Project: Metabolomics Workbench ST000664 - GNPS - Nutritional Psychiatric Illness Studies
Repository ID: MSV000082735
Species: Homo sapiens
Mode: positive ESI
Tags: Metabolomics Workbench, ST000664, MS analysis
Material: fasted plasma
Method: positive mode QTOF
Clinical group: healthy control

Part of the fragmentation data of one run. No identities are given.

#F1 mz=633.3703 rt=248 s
         m/z    INTENSITY
     134.981         0.06
     195.035         1.00
     342.301         0.05
     358.068         0.06
     573.414         0.13
     616.167         0.09
     616.361         0.05
     633.372         0.33

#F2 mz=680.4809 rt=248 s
         m/z    INTENSITY
     495.262         0.23
     495.289         0.08
     551.315         0.19
     551.340         0.07
     551.365         0.04
     568.316         0.04
     607.384         0.34
     620.416         0.06
     663.454         1.00
     680.474         0.11

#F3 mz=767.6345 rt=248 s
         m/z    INTENSITY
     117.092         0.04
     175.132         0.08
     233.176         0.05
     483.352         1.00
     750.603         0.34
     767.633         0.57

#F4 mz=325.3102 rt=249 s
         m/z    INTENSITY
      97.063         0.13
     116.968         0.14
     139.111         0.15
     153.120         0.05
     176.130         0.17
     195.041         1.00
     220.969         0.25
     264.969         0.07
     308.300         0.22

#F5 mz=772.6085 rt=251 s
         m/z    INTENSITY
     184.074         0.43
     195.034         0.08
     413.260         0.26
     414.271         0.33
     505.340         0.18
     712.407         0.11
     737.493         0.06
     755.583         0.21
     755.631         0.08
     772.616         1.00

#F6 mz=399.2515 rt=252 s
         m/z    INTENSITY
      98.975         0.07
     180.976         0.08
     199.069         0.13
     256.964         0.48
     279.027         0.26
     299.159         0.53
     321.227         0.08
     338.965         1.00
     381.309         0.14
     381.320         0.24

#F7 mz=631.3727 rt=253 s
         m/z    INTENSITY
      59.063         0.11
     195.042         0.17
     225.062         0.12
     355.079         0.12
     357.063         0.28
     358.066         0.15
     431.086         0.13
     437.323         0.41
     571.383         0.11
     631.371         1.00

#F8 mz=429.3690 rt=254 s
         m/z    INTENSITY
      59.062         0.24
     116.973         0.11
     165.094         0.20
     195.037         0.46
     295.204         0.12
     310.995         0.10
     371.059         1.00
     371.325         0.11
     383.329         0.45
     429.374         1.00

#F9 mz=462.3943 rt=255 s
         m/z    INTENSITY
     166.085         0.10
     341.019         0.29
     399.363         0.12
     427.348         0.15
     429.089         0.12
     444.377         0.46
     445.121         0.18
     445.361         0.26
     445.375         0.10
     462.389         1.00

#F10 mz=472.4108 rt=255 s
         m/z    INTENSITY
      59.063         0.61
     100.115         0.03
     338.245         0.08
     412.298         0.03
     472.407         1.00

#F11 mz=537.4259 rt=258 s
         m/z    INTENSITY
      59.063         0.21
     116.970         0.02
     281.050         0.02
     282.060         0.03
     337.211         0.05
     372.949         0.05
     477.322         0.13
     504.118         0.02
     520.135         0.04
     537.425         1.00

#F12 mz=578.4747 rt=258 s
         m/z    INTENSITY
     279.237         0.04
     293.249         0.04
     419.354         0.09
     479.366         0.19
     479.397         0.05
     518.273         0.04
     525.441         0.04
     543.470         0.21
     561.484         1.00

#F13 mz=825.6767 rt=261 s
         m/z    INTENSITY
     117.090         0.04
     175.133         0.09
     233.175         0.08
     291.218         0.05
     541.390         1.00
     808.649         0.33
     825.674         0.59

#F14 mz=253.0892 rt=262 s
         m/z    INTENSITY
      59.063         0.38
     116.968         0.76
     134.979         0.06
     195.036         1.00
     253.089         0.10

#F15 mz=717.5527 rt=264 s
         m/z    INTENSITY
     119.088         0.02
     184.072         0.32
     463.333         0.15
     574.399         0.06
     619.404         0.05
     699.537         0.03
     699.565         0.03
     700.361         0.09
     700.545         0.03
     717.552         1.00

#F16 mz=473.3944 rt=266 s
         m/z    INTENSITY
      59.063         0.91
     116.968         0.13
     195.035         0.67
     237.080         0.18
     279.094         0.37
     413.255         0.05
     473.401         1.00

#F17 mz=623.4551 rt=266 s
         m/z    INTENSITY
      59.062         0.07
      59.068         0.02
     195.039         0.07
     371.066         0.13
     429.298         0.02
     519.265         0.03
     561.268         0.03
     563.334         0.03
     588.454         0.02
     623.455         1.00

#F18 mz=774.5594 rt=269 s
         m/z    INTENSITY
     184.073         0.26
     756.551         0.69
     774.557         1.00

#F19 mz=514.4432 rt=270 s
         m/z    INTENSITY
     100.114         0.46
     133.101         0.04
     155.067         0.10
     419.346         1.00
     461.363         0.14
     479.345         0.04
     479.379         0.31
     497.443         0.05
     514.436         0.23

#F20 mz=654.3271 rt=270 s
         m/z    INTENSITY
     461.434         0.25
     525.183         0.13
     526.437         0.06
     581.238         0.42
     637.303         1.00
     654.332         0.20

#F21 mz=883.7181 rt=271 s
         m/z    INTENSITY
     175.133         0.08
     233.174         0.06
     291.214         0.05
     599.432         1.00
     866.692         0.34
     883.716         0.74

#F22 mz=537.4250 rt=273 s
         m/z    INTENSITY
      59.062         0.43
     195.038         0.85
     239.007         0.33
     281.058         0.36
     282.047         0.54
     343.225         0.47
     361.320         0.34
     416.026         0.36
     417.159         1.00
     504.104         0.53

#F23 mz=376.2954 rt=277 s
         m/z    INTENSITY
      81.073         0.06
     256.962         0.13
     267.268         0.14
     274.980         0.05
     285.281         0.07
     315.993         0.06
     341.306         1.00
     359.319         0.43
     374.279         0.10
     376.291         0.98

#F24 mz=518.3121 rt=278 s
         m/z    INTENSITY
     100.111         0.13
     180.967         0.06
     180.983         0.21
     324.229         0.12
     360.329         1.00
     458.278         0.09
     483.364         0.13

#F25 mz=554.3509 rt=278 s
         m/z    INTENSITY
     217.017         1.00
     355.080         0.04
     360.321         0.09
     371.100         0.08
     436.316         0.05
     554.351         0.19

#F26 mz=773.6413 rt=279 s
         m/z    INTENSITY
     184.074         0.17
     376.293         0.08
     435.352         0.07
     436.309         1.00
     773.644         0.61

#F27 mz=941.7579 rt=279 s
         m/z    INTENSITY
     175.133         0.06
     233.175         0.07
     291.213         0.05
     657.478         1.00
     924.731         0.27
     941.754         0.98

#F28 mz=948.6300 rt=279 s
         m/z    INTENSITY
     259.171         1.00
     819.455         0.23
     857.505         0.15
     857.529         0.21
     875.515         0.70
     875.544         0.09
     913.569         0.19
     913.604         0.27
     931.588         0.93
     931.904         0.13

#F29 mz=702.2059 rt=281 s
         m/z    INTENSITY
     223.064         0.12
     266.999         0.14
     281.051         0.21
     341.017         0.31
     355.070         0.67
     371.101         0.60
     429.088         0.44
     445.118         0.41
     667.175         0.11
     702.211         1.00

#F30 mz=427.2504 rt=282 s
         m/z    INTENSITY
     164.986         0.13
     179.001         0.22
     180.980         0.03
     194.996         0.04
     232.988         0.02
     247.065         0.10
     261.079         0.03
     263.058         0.01
     329.141         0.02
     427.251         1.00

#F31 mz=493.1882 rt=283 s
         m/z    INTENSITY
     159.079         0.04
     217.020         0.04
     223.052         0.22
     239.001         0.09
     357.269         0.03
     420.241         0.03
     431.311         0.07
     433.028         0.09
     476.305         0.14
     493.191         1.00

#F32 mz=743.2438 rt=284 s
         m/z    INTENSITY
      59.064         0.12
     356.736         0.01
     447.292         0.01
     447.308         0.01
     488.062         0.01
     549.909         0.04
     624.437         0.02
     683.253         0.02
     683.507         0.03
     743.242         1.00

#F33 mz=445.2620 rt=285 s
         m/z    INTENSITY
      59.062         0.16
     164.983         0.18
     167.074         0.08
     179.008         0.17
     341.008         0.12
     403.357         0.19
     427.235         0.15
     427.253         1.00
     427.355         0.13
     428.404         0.18

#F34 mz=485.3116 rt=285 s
         m/z    INTENSITY
     351.258         1.00
     369.269         0.08
     425.288         0.18
     485.317         0.95

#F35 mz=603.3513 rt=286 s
         m/z    INTENSITY
     217.018         0.87
     483.215         0.08
     541.196         0.12
     543.226         0.08
     601.429         0.13
     603.358         1.00

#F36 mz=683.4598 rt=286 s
         m/z    INTENSITY
     455.135         0.10
     500.438         0.23
     510.179         0.13
     511.188         0.33
     622.312         0.64
     623.319         1.00
     624.410         0.15
     624.431         0.11
     624.451         0.20
     643.293         0.12

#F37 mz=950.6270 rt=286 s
         m/z    INTENSITY
     543.298         0.04
     599.358         0.06
     621.307         0.11
     691.350         0.09
     709.358         0.17
     747.416         0.07
     765.419         0.17
     803.477         0.06
     821.484         0.18
     950.633         1.00

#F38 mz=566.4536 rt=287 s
         m/z    INTENSITY
     104.107         0.04
     184.073         0.03
     223.050         0.05
     224.059         0.04
     279.116         0.03
     453.119         0.03
     454.126         0.07
     509.183         0.04
     510.187         0.32
     566.449         1.00

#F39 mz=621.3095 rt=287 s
         m/z    INTENSITY
     223.052         0.13
     271.205         0.10
     279.115         0.13
     335.177         0.13
     397.059         0.05
     433.154         0.06
     453.121         0.21
     509.183         0.56
     565.245         0.38
     621.305         1.00

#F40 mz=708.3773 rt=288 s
         m/z    INTENSITY
      88.077         0.11
     509.184         0.01
     565.247         0.01
     621.306         0.14
     706.101         0.01
     708.375         1.00

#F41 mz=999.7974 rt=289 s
         m/z    INTENSITY
     175.132         0.07
     233.171         0.06
     291.215         0.05
     715.514         0.98
     982.725         0.05
     982.775         0.23
     999.798         1.00

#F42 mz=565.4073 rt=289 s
         m/z    INTENSITY
     215.143         0.04
     223.052         0.25
     271.204         0.07
     279.114         0.13
     335.177         0.09
     397.063         0.07
     453.124         0.29
     509.187         1.00

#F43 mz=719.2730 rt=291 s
         m/z    INTENSITY
     184.074         0.41
     463.334         0.02
     659.260         0.04
     677.260         0.02
     701.549         0.03
     717.007         0.02
     719.270         1.00

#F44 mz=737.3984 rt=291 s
         m/z    INTENSITY
     116.107         0.07
     117.102         0.30
     117.111         0.11
     643.308         0.42
     676.421         0.05
     677.246         0.21
     702.488         0.11
     719.280         0.44
     719.302         0.25
     737.389         1.00

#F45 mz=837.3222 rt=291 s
         m/z    INTENSITY
     217.019         0.22
     643.289         1.00
     719.287         0.05
     837.313         0.91

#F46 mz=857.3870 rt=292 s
         m/z    INTENSITY
     195.037         0.25
     237.083         1.00
     857.383         0.46

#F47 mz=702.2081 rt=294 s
         m/z    INTENSITY
     223.064         0.15
     281.051         0.21
     341.018         0.32
     355.070         0.72
     371.102         0.64
     429.089         0.44
     445.121         0.42
     643.289         0.29
     644.294         0.24
     702.213         1.00

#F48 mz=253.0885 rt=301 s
         m/z    INTENSITY
      59.063         0.41
     116.968         0.73
     134.978         0.06
     195.036         1.00
     253.090         0.09

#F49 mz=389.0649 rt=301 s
         m/z    INTENSITY
     116.968         0.28
     134.978         0.04
     195.035         1.00
     371.053         0.22
     389.066         0.08

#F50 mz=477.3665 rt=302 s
         m/z    INTENSITY
      59.062         0.84
     195.036         0.19
     417.059         0.05
     417.166         0.05
     477.366         1.00

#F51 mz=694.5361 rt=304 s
         m/z    INTENSITY
     119.085         0.04
     458.421         0.05
     579.532         1.00
     677.440         0.27
     694.538         0.19

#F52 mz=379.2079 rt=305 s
         m/z    INTENSITY
     149.024         0.38
     172.945         0.14
     195.035         0.11
     196.944         0.19
     214.955         1.00
     257.004         0.39
     258.946         0.44
     272.988         0.09
     279.112         0.34
     280.092         0.50

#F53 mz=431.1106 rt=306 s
         m/z    INTENSITY
     116.968         0.15
     195.035         0.71
     237.083         1.00

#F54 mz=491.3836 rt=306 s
         m/z    INTENSITY
      59.061         0.75
     100.116         0.06
     101.127         0.06
     117.035         0.27
     195.036         0.26
     297.225         0.05
     431.002         0.29
     456.352         1.00
     456.378         0.14

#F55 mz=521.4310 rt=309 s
         m/z    INTENSITY
      59.063         0.57
      88.083         0.21
     116.964         0.07
     195.036         0.49
     294.290         0.07
     417.064         0.08
     427.339         0.17
     461.168         0.09
     504.335         0.16
     521.427         1.00

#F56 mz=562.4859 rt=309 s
         m/z    INTENSITY
      59.065         0.05
     100.112         0.98
     195.032         0.13
     195.048         0.13
     196.044         0.07
     197.032         0.07
     446.372         0.35
     480.397         1.00
     502.294         0.05
     544.334         0.06

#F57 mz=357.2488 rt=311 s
         m/z    INTENSITY
     118.925         0.07
     162.947         0.31
     195.040         0.07
     222.019         0.06
     236.236         0.13
     236.980         0.12
     284.274         0.18
     340.352         0.12
     348.250         0.22
     357.248         1.00

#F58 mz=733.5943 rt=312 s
         m/z    INTENSITY
     184.073         0.33
     675.540         1.00
     733.588         0.17

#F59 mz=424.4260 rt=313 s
         m/z    INTENSITY
      59.064         1.00
     133.088         0.12
     149.019         0.05
     149.035         0.06
     230.245         0.08
     239.147         0.23
     389.260         0.04
     406.269         0.06
     407.333         0.16
     424.428         0.77

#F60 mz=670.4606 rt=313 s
         m/z    INTENSITY
     119.087         0.24
     135.079         0.10
     239.236         0.37
     385.294         0.74
     501.361         0.11
     519.368         1.00
     653.333         0.12
     653.424         0.32
     653.446         0.63
     670.459         0.65

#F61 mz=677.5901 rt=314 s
         m/z    INTENSITY
     184.074         1.00
     185.076         0.33
     186.077         0.16
     659.533         0.05

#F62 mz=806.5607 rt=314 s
         m/z    INTENSITY
     184.072         0.20
     550.365         0.01
     660.462         0.02
     661.471         0.23
     689.459         0.02
     690.461         0.03
     693.442         0.01
     697.511         0.01
     806.550         1.00

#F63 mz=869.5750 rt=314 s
         m/z    INTENSITY
     184.073         0.20
     675.542         1.00
     869.571         0.23

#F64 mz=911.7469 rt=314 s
         m/z    INTENSITY
     175.134         0.06
     233.175         0.07
     291.216         0.05
     599.433         1.00
     894.723         0.32
     911.746         0.76

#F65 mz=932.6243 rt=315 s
         m/z    INTENSITY
     259.169         0.96
     637.408         0.05
     639.427         0.04
     785.461         0.05
     803.464         0.16
     841.521         0.14
     859.532         0.32
     897.586         0.38
     915.592         0.79
     932.617         1.00

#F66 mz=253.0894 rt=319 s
         m/z    INTENSITY
      59.063         0.40
     116.968         0.68
     134.978         0.06
     195.036         1.00
     253.089         0.12

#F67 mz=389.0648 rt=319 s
         m/z    INTENSITY
     116.968         0.29
     134.979         0.04
     195.036         1.00
     371.053         0.24
     389.065         0.07

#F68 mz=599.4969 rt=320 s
         m/z    INTENSITY
      59.063         0.13
     296.298         0.08
     313.287         0.07
     443.310         0.05
     522.157         0.04
     590.948         0.04
     599.503         1.00

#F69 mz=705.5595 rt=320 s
         m/z    INTENSITY
     124.999         0.02
     184.073         0.34
     185.076         0.15
     186.078         0.13
     187.079         0.04
     687.534         0.03
     701.553         0.03
     705.563         1.00

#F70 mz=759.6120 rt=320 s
         m/z    INTENSITY
     184.073         0.29
     701.556         1.00
     759.602         0.18

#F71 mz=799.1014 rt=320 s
         m/z    INTENSITY
     217.017         0.56
     411.044         1.00
     444.213         0.08
     503.273         0.06
     587.067         0.20
     605.074         0.38
     650.416         0.11
     650.452         0.13
     680.429         0.09
     740.445         0.07

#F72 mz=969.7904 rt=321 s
         m/z    INTENSITY
     117.090         0.04
     175.130         0.07
     233.175         0.09
     291.217         0.04
     657.475         1.00
     952.743         0.21
     952.784         0.09
     969.785         0.80

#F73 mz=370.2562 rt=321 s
         m/z    INTENSITY
     118.921         0.04
     121.102         0.04
     162.944         0.29
     184.071         0.07
     262.253         0.18
     262.278         0.07
     353.344         0.05
     355.261         0.04
     361.252         0.43
     370.259         1.00

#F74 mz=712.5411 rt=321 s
         m/z    INTENSITY
     184.073         0.41
     540.472         0.29
     664.466         0.47
     701.556         1.00
     702.573         0.05
     712.536         0.30

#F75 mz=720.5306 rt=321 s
         m/z    INTENSITY
     100.112         0.02
     184.073         0.09
     185.074         0.02
     461.788         0.03
     500.478         0.13
     518.493         0.12
     680.430         0.03
     690.995         0.07
     691.496         0.02
     720.534         1.00

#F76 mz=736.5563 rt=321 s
         m/z    INTENSITY
     184.073         0.26
     618.201         0.04
     678.510         1.00
     736.566         0.43

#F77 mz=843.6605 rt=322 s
         m/z    INTENSITY
     444.224         0.19
     503.290         0.54
     559.376         0.79
     723.544         0.22
     739.502         1.00
     783.490         0.12
     783.564         0.24
     785.594         0.19
     826.628         0.40
     843.649         0.37

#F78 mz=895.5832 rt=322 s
         m/z    INTENSITY
     184.073         0.19
     701.556         1.00
     895.586         0.19

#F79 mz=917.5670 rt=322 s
         m/z    INTENSITY
     540.475         0.07
     664.467         0.18
     723.535         1.00
     917.565         0.10

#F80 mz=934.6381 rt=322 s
         m/z    INTENSITY
     471.236         0.10
     527.299         0.17
     581.234         0.10
     637.297         0.15
     675.349         0.09
     693.359         0.21
     731.411         0.14
     749.424         0.33
     805.484         0.11
     934.635         1.00

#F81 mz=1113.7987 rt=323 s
         m/z    INTENSITY
     195.036         0.30
     196.042         0.05
     664.451         0.13
     664.485         0.05
     665.476         0.06
     723.542         0.77
     724.542         0.65
    1082.806         0.05
    1096.671         0.06
    1113.799         1.00

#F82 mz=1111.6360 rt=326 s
         m/z    INTENSITY
     195.037         0.34
     664.430         0.04
     664.468         0.03
     721.418         0.03
     723.548         0.25
     724.519         0.06
     724.544         0.03
     917.569         0.20
    1049.513         0.12
    1111.635         1.00

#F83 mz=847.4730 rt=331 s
         m/z    INTENSITY
     116.967         0.06
     195.036         0.73
     787.524         0.34
     847.466         1.00

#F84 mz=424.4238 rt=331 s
         m/z    INTENSITY
      59.062         0.28
     162.948         0.10
     239.148         0.11
     355.250         0.38
     355.749         0.11
     364.256         1.00
     364.749         0.13
     364.763         0.16
     394.281         0.09
     424.430         0.08

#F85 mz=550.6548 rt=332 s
         m/z    INTENSITY
      59.062         1.00
      89.065         0.23
     133.092         0.07
     184.077         0.25
     195.048         0.26
     209.011         0.18
     356.348         0.12
     356.361         0.23
     399.314         0.37
     515.447         0.56

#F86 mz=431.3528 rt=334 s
         m/z    INTENSITY
     116.969         0.19
     164.115         0.10
     165.092         0.41
     166.094         0.40
     167.070         0.13
     167.098         0.17
     195.036         0.71
     237.084         1.00
     403.349         0.16
     413.352         0.11

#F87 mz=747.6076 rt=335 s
         m/z    INTENSITY
     184.073         0.42
     689.552         1.00

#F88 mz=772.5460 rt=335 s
         m/z    INTENSITY
     184.073         0.15
     478.326         0.01
     496.340         0.01
     578.474         0.01
     653.469         0.01
     653.493         0.01
     712.543         0.10
     772.546         1.00

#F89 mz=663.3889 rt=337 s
         m/z    INTENSITY
     217.017         1.00
     469.309         0.10
     469.343         0.64
     607.377         0.04
     607.404         0.04

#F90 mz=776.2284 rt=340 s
         m/z    INTENSITY
     184.073         0.27
     297.080         0.23
     355.073         0.67
     371.106         0.65
     429.093         0.34
     445.113         0.38
     503.110         0.25
     593.458         0.92
     717.436         0.43
     776.227         1.00

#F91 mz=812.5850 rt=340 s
         m/z    INTENSITY
     184.073         0.13
     627.531         0.08
     754.531         1.00
     812.585         0.34

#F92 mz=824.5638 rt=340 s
         m/z    INTENSITY
     184.073         1.00
     580.546         0.37
     641.503         0.15
     754.504         0.16
     765.523         0.32
     765.535         0.27
     766.431         0.21
     766.533         0.90
     793.463         0.16
     807.538         0.17

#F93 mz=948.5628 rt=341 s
         m/z    INTENSITY
     184.072         0.13
     613.482         0.04
     754.525         1.00

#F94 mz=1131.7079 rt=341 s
         m/z    INTENSITY
     299.137         0.03
     429.371         0.38
     583.258         0.07
     584.261         0.56
    1013.633         0.23
    1046.657         0.03
    1131.704         1.00

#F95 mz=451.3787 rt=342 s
         m/z    INTENSITY
      59.063         1.00
     147.085         0.26
     165.089         0.28
     177.092         0.29
     321.241         0.31
     367.188         0.62
     373.311         0.41
     390.979         0.25
     409.325         0.26
     451.373         0.95

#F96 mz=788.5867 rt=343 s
         m/z    INTENSITY
     184.073         0.14
     730.534         1.00
     788.588         0.23

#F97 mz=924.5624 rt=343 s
         m/z    INTENSITY
     184.072         0.13
     730.537         1.00
     924.565         0.28

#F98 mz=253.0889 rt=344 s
         m/z    INTENSITY
      59.063         0.41
     116.968         0.70
     134.978         0.06
     195.036         1.00
     253.089         0.11

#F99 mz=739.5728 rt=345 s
         m/z    INTENSITY
     184.072         0.13
     185.080         0.01
     555.477         0.01
     556.500         0.14
     598.500         0.01
     680.450         0.01
     680.493         0.11
     737.154         0.01
     737.202         0.01
     739.563         1.00

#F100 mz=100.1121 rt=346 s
         m/z    INTENSITY
      55.058         1.00
      83.088         0.67
     100.114         0.52
